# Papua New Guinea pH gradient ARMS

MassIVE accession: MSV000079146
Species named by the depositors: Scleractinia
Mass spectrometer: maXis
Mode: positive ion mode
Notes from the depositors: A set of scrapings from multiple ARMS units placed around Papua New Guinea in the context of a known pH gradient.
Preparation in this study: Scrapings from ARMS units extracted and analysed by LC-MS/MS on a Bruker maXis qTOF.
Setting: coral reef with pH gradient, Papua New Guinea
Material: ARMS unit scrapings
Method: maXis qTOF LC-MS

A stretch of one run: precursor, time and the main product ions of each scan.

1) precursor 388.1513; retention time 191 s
[185.091, 999]
[139.086, 752]
[110.060, 514]
[159.048, 481]
[141.103, 457]
[128.072, 319]
[158.061, 319]
[157.097, 212]
[176.083, 197]
[169.089, 175]
[269.046, 173]
[112.078, 166]
[286.923, 164]
[120.077, 162]
[256.125, 160]
[118.063, 157]
[171.152, 153]
[195.117, 153]

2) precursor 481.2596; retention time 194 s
[481.262, 999]
[120.080, 655]
[359.079, 307]
[326.192, 286]
[378.101, 276]
[165.068, 258]
[277.014, 258]
[366.204, 248]
[175.104, 245]
[136.040, 241]
[300.790, 234]
[321.713, 234]
[386.132, 234]
[381.678, 227]
[182.136, 220]
[299.060, 220]
[103.054, 217]
[226.113, 217]

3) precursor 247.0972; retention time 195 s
[158.084, 999]
[157.074, 355]
[101.948, 274]
[159.081, 244]
[232.075, 240]
[205.024, 207]
[183.081, 204]
[160.985, 185]
[191.063, 185]
[156.041, 179]
[158.104, 179]
[183.056, 179]
[190.066, 179]
[200.115, 179]
[184.079, 176]
[219.065, 176]
[181.050, 157]
[131.071, 154]

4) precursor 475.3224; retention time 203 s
[475.325, 999]
[129.102, 69]
[351.060, 58]
[200.024, 57]
[242.928, 56]
[270.697, 55]
[278.188, 55]
[129.066, 54]
[297.118, 54]
[344.968, 53]
[269.075, 52]
[193.077, 52]
[301.121, 52]
[295.077, 51]
[304.789, 50]
[110.068, 49]
[391.219, 49]
[171.074, 48]

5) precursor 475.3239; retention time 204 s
[475.325, 999]
[346.118, 118]
[241.101, 114]
[279.151, 114]
[113.072, 108]
[393.158, 108]
[458.040, 108]
[141.070, 103]
[120.083, 100]
[299.204, 100]
[209.109, 99]
[433.913, 99]
[205.128, 97]
[300.093, 97]
[216.102, 96]
[262.128, 96]
[276.147, 96]
[302.040, 96]

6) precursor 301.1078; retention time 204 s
[301.107, 999]
[273.109, 127]
[256.088, 110]
[232.087, 107]
[273.080, 103]
[299.101, 74]
[291.084, 72]
[218.973, 71]
[223.984, 70]
[247.107, 70]
[133.099, 69]
[187.052, 69]
[120.081, 67]
[155.152, 67]
[196.086, 62]
[147.092, 61]
[172.070, 61]
[83.984, 60]

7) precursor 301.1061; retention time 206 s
[301.106, 999]
[273.114, 197]
[271.100, 153]
[232.083, 145]
[275.093, 133]
[103.058, 131]
[159.091, 129]
[105.005, 127]
[100.970, 123]
[127.029, 121]
[128.141, 119]
[256.078, 119]
[284.103, 119]
[111.050, 117]
[178.997, 117]
[183.145, 117]
[185.011, 117]
[182.072, 115]

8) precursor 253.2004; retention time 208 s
[112.087, 999]
[129.114, 630]
[113.087, 270]
[97.990, 250]
[125.096, 188]
[98.072, 183]
[158.923, 161]
[113.070, 149]
[116.018, 146]
[97.104, 136]
[161.991, 136]
[135.065, 131]
[253.200, 131]
[136.008, 129]
[155.088, 129]
[239.088, 129]
[120.081, 126]
[105.875, 124]

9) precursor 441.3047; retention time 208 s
[185.163, 999]
[213.159, 347]
[229.152, 299]
[129.098, 254]
[229.125, 228]
[116.072, 198]
[408.736, 172]
[212.116, 168]
[186.165, 159]
[358.110, 151]
[134.102, 149]
[267.146, 146]
[350.103, 146]
[199.182, 144]
[271.117, 144]
[230.162, 142]
[421.173, 142]
[152.099, 140]

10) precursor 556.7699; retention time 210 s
[447.711, 999]
[439.203, 375]
[504.753, 375]
[159.077, 317]
[448.707, 305]
[391.165, 295]
[221.102, 279]
[448.211, 265]
[449.211, 237]
[482.448, 188]
[305.958, 183]
[504.552, 183]
[490.265, 181]
[327.133, 174]
[356.207, 171]
[294.147, 162]
[298.145, 162]
[341.175, 162]

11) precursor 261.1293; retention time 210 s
[113.059, 999]
[128.060, 227]
[182.077, 227]
[245.987, 227]
[133.104, 223]
[152.040, 223]
[120.087, 220]
[200.920, 206]
[144.079, 199]
[163.986, 199]
[109.067, 192]
[112.926, 192]
[101.950, 189]
[119.086, 189]
[223.104, 185]
[121.077, 175]
[160.074, 175]
[139.879, 172]

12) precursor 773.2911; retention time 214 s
[263.104, 999]
[483.203, 401]
[292.143, 285]
[511.207, 275]
[265.097, 157]
[264.103, 152]
[771.311, 136]
[512.199, 131]
[773.289, 128]
[564.623, 114]
[278.885, 112]
[583.265, 112]
[622.643, 112]
[270.095, 110]
[676.799, 110]
[431.202, 108]
[130.102, 107]
[614.195, 107]
